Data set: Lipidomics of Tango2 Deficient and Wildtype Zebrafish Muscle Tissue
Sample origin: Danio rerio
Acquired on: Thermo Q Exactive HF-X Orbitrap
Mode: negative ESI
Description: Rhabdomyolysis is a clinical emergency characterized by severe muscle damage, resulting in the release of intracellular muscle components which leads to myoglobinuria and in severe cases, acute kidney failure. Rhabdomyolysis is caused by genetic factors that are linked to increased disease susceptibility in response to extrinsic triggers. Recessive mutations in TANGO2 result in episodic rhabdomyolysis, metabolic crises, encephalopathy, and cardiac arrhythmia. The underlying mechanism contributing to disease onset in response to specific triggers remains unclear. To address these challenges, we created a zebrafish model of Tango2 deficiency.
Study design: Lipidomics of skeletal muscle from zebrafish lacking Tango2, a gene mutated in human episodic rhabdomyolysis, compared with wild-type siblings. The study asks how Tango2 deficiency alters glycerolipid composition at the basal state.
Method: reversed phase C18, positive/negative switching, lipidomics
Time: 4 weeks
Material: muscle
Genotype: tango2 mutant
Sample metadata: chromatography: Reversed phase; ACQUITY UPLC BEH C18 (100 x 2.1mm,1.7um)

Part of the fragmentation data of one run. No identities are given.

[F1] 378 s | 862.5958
219.1137 100
213.0142 45
667.1918 31
716.0350 28
330.3773 27
637.4656 25
521.6017 25

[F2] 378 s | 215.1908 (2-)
125.8724 100
157.8626 24
194.9878 15
182.8593 11
166.9922 8
126.8804 8
219.1223 6
122.8938 5
128.9955 5
170.8711 4
195.0074 4

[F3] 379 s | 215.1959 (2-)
125.8724 100
157.8625 25
194.9879 15
182.8599 13
166.9924 9
126.8801 7
170.8710 4
60.9312 4
122.8937 4
128.9955 4
195.0072 3
153.1285 3

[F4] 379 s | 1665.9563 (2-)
712.0338 100
116.7519 41
186.2683 41
540.3594 41
367.1570 39
117.5545 38
901.3588 38
248.8622 37
141.9667 37
657.2883 36
226.1393 35

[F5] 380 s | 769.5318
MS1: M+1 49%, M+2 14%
255.2333 100
769.5318 40
215.0527 14
215.0792 12
513.2869 8
60.9300 5

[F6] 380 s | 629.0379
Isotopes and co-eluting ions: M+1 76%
629.0397 100
215.9888 18
563.0237 2
254.0079 2

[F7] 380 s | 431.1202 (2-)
231.0752 100
199.0377 70
173.0579 43
160.8415 37
216.0000 31
162.8391 16
411.0031 13
390.9915 11
370.9970 6
161.8425 6
60.7419 5
187.0971 5
231.0110 5
143.0505 5
125.0961 4
171.0561 4
211.0705 4
342.9774 3
158.2990 3
57.0082 3
274.5262 3

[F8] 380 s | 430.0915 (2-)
160.8416 100
430.0896 35
215.9853 16

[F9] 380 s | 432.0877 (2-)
162.8386 100
432.0888 42
215.9766 17
231.0764 7
160.8422 6
232.0793 6
199.0380 5
412.0134 4
173.0582 4
200.0411 3
60.7412 3

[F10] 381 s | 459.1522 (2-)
245.0910 100
459.1530 30
301.7107 6
60.9301 4

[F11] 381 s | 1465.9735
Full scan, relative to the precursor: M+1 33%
1305.9689 100
301.6994 90
719.9156 68
332.0611 66
290.7520 64

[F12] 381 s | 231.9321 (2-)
127.8695 100
175.9416 94
99.9249 85
187.9413 61
115.9199 61
215.9567 61
186.9342 58
116.9279 51
143.9516 50
142.9433 42
100.9328 39
129.9354 31
84.9375 30
159.8595 25
181.8972 24
144.9231 23
147.9463 15
157.9307 14
113.9406 13
128.8775 13
60.7458 12
218.9225 12
160.0455 12
85.9454 10
128.9276 9
141.9365 8
159.0422 8
204.8838 7

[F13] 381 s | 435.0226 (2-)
435.0233 100
215.9556 5
327.0084 3
164.8357 3
347.0116 3
415.0202 3
126.8811 2
125.8726 1
215.9299 1
60.7446 1
395.0038 1
374.9871 1
328.9845 1
307.0008 1
367.0194 1
233.0101 1
133.5019 1
90.8679 1
83.1412 1
52.3846 1

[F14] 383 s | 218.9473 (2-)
160.8417 100
174.9897 34
199.0000 22
198.9815 20
178.9927 18
170.9876 17
201.8349 16
202.8866 13
129.8665 13
190.9920 13
175.0371 11
184.8768 10
158.8924 8
61.9876 8
201.8802 7
128.8696 6
199.0166 6
60.5622 6
172.8835 5
159.8932 5
237.8553 5

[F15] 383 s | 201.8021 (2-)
164.8357 100
201.8019 88
166.8328 30
159.8930 11
219.8454 7
141.8676 5

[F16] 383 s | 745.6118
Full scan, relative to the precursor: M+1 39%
60.9242 100
183.0369 42
684.7363 40
265.3046 37
381.0560 35

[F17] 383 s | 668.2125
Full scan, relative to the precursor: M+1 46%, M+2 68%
160.8415 100
668.2104 14
60.9256 9
416.0750 8
529.1606 3
210.7750 3
499.0074 3
381.0377 3
514.7995 3
409.0942 3

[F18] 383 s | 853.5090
281.2493 100
60.9231 54
795.5439 42
702.5496 41
660.2510 26
539.6808 24
681.1512 22
843.9565 22

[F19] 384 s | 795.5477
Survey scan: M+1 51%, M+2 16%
281.2491 100
795.5486 44
513.2917 7
96.9592 4

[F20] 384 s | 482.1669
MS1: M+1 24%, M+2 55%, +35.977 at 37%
409.1378 100
125.8724 51
126.8803 20
157.8626 12
168.8911 7
155.8834 7
482.1679 4

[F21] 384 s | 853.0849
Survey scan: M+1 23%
853.0902 100
219.0296 99
281.2487 82
795.5413 41
601.8425 29
551.2164 23
302.0476 22
109.9191 22

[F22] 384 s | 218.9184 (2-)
160.8415 100
174.9898 38
198.9992 25
178.9924 22
201.8344 21
129.8661 18
198.9814 17
170.9871 13
190.9923 13
201.8793 12
175.0375 10
61.9873 10
184.8759 9
132.9897 9
154.9927 7
127.8696 7
142.8976 6
128.8700 5
202.8867 5

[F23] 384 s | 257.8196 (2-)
221.8424 100
219.8454 48
257.8191 3

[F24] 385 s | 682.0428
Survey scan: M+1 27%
453.0338 100
682.0422 51
213.0151 33
143.0106 19
650.0520 10
301.7024 6
229.0094 6
137.1030 5
344.8730 4
137.0776 4
115.0064 3
86.9059 3

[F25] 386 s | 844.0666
60.9261 100
701.9567 79
238.1496 46
789.6252 42
162.1536 41

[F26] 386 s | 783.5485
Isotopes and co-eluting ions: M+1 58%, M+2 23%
269.2492 100
783.5506 63
710.9037 30
60.9320 26
377.0430 11
345.0486 11
267.7856 10
495.8374 10
138.0082 9

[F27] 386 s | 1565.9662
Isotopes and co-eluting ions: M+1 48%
711.0573 100
572.2995 31

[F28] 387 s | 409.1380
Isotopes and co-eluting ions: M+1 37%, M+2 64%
409.1379 100
126.8803 49
125.8726 18
157.8631 3
60.9258 3
388.9945 3
283.2647 2
320.9987 2
368.9829 2
96.9591 2

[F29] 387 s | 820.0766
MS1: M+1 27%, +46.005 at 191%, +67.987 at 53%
820.0704 100
219.0799 50
219.1063 47
623.2668 21
305.2256 20
656.6022 18
654.2771 18
375.7836 17
183.8672 17

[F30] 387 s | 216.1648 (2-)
125.8725 100
157.8625 31
172.9926 10
126.8810 7
219.0896 5
170.8703 3
145.0266 3

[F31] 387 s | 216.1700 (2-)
125.8725 100
157.8627 28
172.9924 9
126.8810 7
170.8705 4
145.0264 3

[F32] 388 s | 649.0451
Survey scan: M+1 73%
649.0460 100
435.0234 20
213.0146 4
629.0429 4
580.0441 3
347.0130 2
387.0264 2
225.9635 1
129.8990 1
288.9243 1
61.9494 1

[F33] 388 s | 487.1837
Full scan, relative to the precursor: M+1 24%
259.1069 100
73.0398 75
487.1842 62
218.1774 19
173.0586 9
85.0399 5
301.1183 5
366.1992 3
160.8405 3
68.9801 3

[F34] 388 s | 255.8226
219.8455 100

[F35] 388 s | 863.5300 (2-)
217.0253 100
217.0520 78
435.0174 76
580.0453 52
650.0534 43
205.0722 31
475.0345 30
213.0129 29
457.8398 29
407.0261 25

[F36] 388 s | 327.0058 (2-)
327.0056 100
307.0012 27
217.0180 9
286.9909 9
60.6565 4
278.9871 3
240.9899 3
217.0434 3
309.2436 2
301.6583 2
182.2504 2
266.9868 2
98.5421 2
68.6900 2
223.0303 2
275.1874 2
203.0051 2

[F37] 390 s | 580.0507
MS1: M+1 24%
580.0504 100
367.0354 10
215.1945 6
215.1578 3
560.0415 2
559.0378 2
491.0499 1
215.1310 1
60.9247 1
215.1045 1
60.9277 1
471.0264 1
215.2254 1
310.9575 1
128.8493 1
509.4597 1
160.8419 1
87.0559 1

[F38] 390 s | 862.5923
219.1158 100
213.0133 39
134.1217 28
469.4186 27
577.6862 23
597.9009 22
357.9872 22
95.0775 22
593.8669 21

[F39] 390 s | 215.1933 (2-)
125.8725 100
157.8625 29
194.9877 15
182.8589 12
126.8804 9
166.9924 9
170.8703 5
128.9946 4
122.8935 4
159.0414 3

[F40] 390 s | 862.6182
213.0144 100
435.0231 36
367.0182 19
347.0118 15
387.0246 12
193.0080 10
434.0239 8
580.0489 8
650.0615 6
649.0482 5
629.0415 5
219.1099 5
682.0444 5
405.0157 5
407.0334 4
475.0353 4
327.0059 3
257.0067 3

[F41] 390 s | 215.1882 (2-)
125.8724 100
157.8626 23
194.9874 13
182.8600 9
166.9924 7
126.8805 7
219.1042 5
128.9951 4
170.8705 4
122.8930 3
195.0065 3

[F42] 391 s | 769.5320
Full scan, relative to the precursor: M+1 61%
255.2331 100
215.0514 68
215.0784 66
769.5254 51
60.9290 24
363.6915 9
317.1100 9
244.1841 9
316.7633 8
108.8730 7

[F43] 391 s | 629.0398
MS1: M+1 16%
629.0394 100
215.9963 19
217.7589 2
357.1172 2
250.9104 2

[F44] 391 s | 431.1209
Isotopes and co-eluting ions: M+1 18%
231.0752 100
199.0374 70
160.8417 51
173.0578 45
162.8384 25
411.0003 13
60.9264 10
390.9983 9
301.7033 9
231.0105 9
143.0493 5
187.0966 5
171.0554 4
370.9875 4
143.0606 4
57.0082 3
135.8203 3
54.9694 3

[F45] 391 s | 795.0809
281.2489 100
795.0745 15
701.3991 10
60.9221 10
513.2925 8
155.1917 5
576.7295 5
233.8772 4
162.0170 4

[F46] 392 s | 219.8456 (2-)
219.8455 100
160.8416 11
202.8872 2
201.8348 2
129.8664 1
184.8756 1
201.8802 1
159.8933 1
161.8564 1

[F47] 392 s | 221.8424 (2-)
221.8425 100
162.8386 16
203.8320 3
176.8367 2
215.7958 1
215.7693 1
204.8837 1
186.8728 1
202.8871 1
201.8788 1
184.8764 1
219.8458 1
203.8757 1

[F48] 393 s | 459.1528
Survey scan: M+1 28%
245.0910 100
459.1536 27
60.9327 5

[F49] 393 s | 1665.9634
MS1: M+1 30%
215.4991 100
202.9746 9
1662.7557 9
539.1095 8
1325.7627 8

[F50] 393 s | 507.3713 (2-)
215.4895 100
255.2334 75
225.1505 45
181.1604 20
60.8078 17
80.5033 8
68.2505 8
362.0378 7
63.8091 7

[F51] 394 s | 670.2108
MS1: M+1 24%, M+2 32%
162.8386 100
418.0745 13
125.0967 12
160.8417 10
60.9250 8
187.0971 8
255.2352 6
634.2082 4
281.6900 4
261.7619 3
